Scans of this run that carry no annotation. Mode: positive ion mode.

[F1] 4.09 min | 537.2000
m/z (Th)       intensity [%]
384.1443       100
432.1409       77
460.1417       70
310.0818       66
478.1507       59
461.1422       53
434.1568       42
358.1599       36
311.0881       35
462.1554       33
367.0811       32
309.0724       31
474.1529       30
450.1532       30
380.1078       30
250.1054       29
460.1250       29
404.1492       27
364.1087       26
293.0866       26
521.1609       25
414.1291       24

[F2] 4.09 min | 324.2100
m/z (Th)       intensity [%]
265.0488       100
309.0762       92
296.1844       71
306.2442       65
278.2450       58
295.0984       51
282.0571       39
297.0735       38
283.0603       37
285.1060       33
280.2610       29
296.0757       28
296.0602       26
307.0978       25
281.0877       25
286.1087       24
285.0845       22
225.0526       21
268.0669       21
239.0722       21
236.0462       20
297.1102       18

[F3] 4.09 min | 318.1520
m/z (Th)       intensity [%]
299.1365       100
300.1220       88
203.0711       84
303.1670       79
279.0959       67
248.0920       66
300.0434       62
301.1047       53
216.0670       52
293.0820       52
302.1313       45
178.0458       43
258.1393       40
235.0914       38
257.1335       34

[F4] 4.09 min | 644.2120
m/z (Th)       intensity [%]
529.2432       100
530.2438       70
135.0465       53
397.0641       44
625.2945       40
627.2009       36
334.2214       35
456.1690       35
154.0871       32
412.1758       31
503.1903       30
172.0955       30
180.0673       30
513.1194       29
644.2078       28
486.1701       28
361.0764       27
474.1450       27
288.1190       27
615.2936       25
438.1590       25
205.0787       25

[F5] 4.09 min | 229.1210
m/z (Th)       intensity [%]
173.1050       100
160.0992       44
229.1209       34
211.0516       34
174.1141       22
188.0654       20
215.0672       17
200.0797       16
159.0878       14
213.0575       14
183.0557       14
216.0943       13
187.0851       12
143.0498       12
215.0899       12
175.0784       11
155.0637       11
201.1301       11
203.0758       9
172.1012       9
141.0711       9
204.0697       9

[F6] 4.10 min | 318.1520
m/z (Th)       intensity [%]
290.0615       100
249.1265       64
300.1192       62
299.0870       56
303.1696       48
301.1930       42
275.1356       38
178.0501       37
278.0948       34
302.1557       33
299.0611       32
258.1431       31
299.1395       30

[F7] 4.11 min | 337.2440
m/z (Th)       intensity [%]
319.2019       100
297.0762       61
310.0816       35
298.0792       35
323.0886       29
309.1856       22
295.0648       21
309.0753       20
320.2066       20
311.0903       19
297.1510       18
321.0760       17
296.1459       17
295.1032       15
269.0781       15
319.1783       15
236.0843       14

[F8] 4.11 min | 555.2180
m/z (Th)       intensity [%]
384.1435       100
537.2216       68
250.1072       35
442.1489       29
262.1077       28
385.1456       26
358.1657       24
538.2216       23
359.1640       9
288.1234       8
154.0862       8
443.1543       8
180.0680       7
376.1748       7
459.1734       7
248.0963       6
539.2330       6
416.1686       6
386.1524       5
538.1700       5
526.1874       4
471.1718       4

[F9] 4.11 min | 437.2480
m/z (Th)       intensity [%]
420.2670       100
419.2638       99
421.2713       96
408.0990       90
300.0444       88
342.1372       75
367.0811       71
422.2833       61
395.0770       60
423.1081       58
283.0938       58
300.1230       58
380.1123       57
393.1030       52
420.1768       51
377.0649       50
279.1370       49
378.0937       48
368.0949       46
321.1886       44
145.0665       44
325.1063       42

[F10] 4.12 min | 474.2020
m/z (Th)       intensity [%]
301.1200       100
456.2786       63
457.2870       56
300.1241       40
456.1351       31
458.2924       30
439.2784       29
354.2493       28
455.2768       27
457.2244       26
304.1240       23
193.0494       23
457.1917       22
318.1387       22
428.2829       20
271.1635       20
280.1303       20
437.2680       19
165.0531       19

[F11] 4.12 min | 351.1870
m/z (Th)       intensity [%]
319.2019       100
320.2047       19
249.1235       7
321.2115       5

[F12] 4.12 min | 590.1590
m/z (Th)       intensity [%]
590.1638       100
437.0880       49
540.1249       38
405.0605       35
162.0548       32
558.1433       31
572.1491       29
512.1395       29
315.1199       28
154.0876       26
438.1544       22
573.1515       22
438.0831       21
572.1715       21
484.1354       20
544.1669       20
180.0678       18
379.0860       18
557.2327       17
361.0681       17
417.0672       16
335.0590       16

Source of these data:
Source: Lecanicillium psalliotae
Instrument: Xevo TQ MS
Run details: strain: H35; medium: brown rice
Study: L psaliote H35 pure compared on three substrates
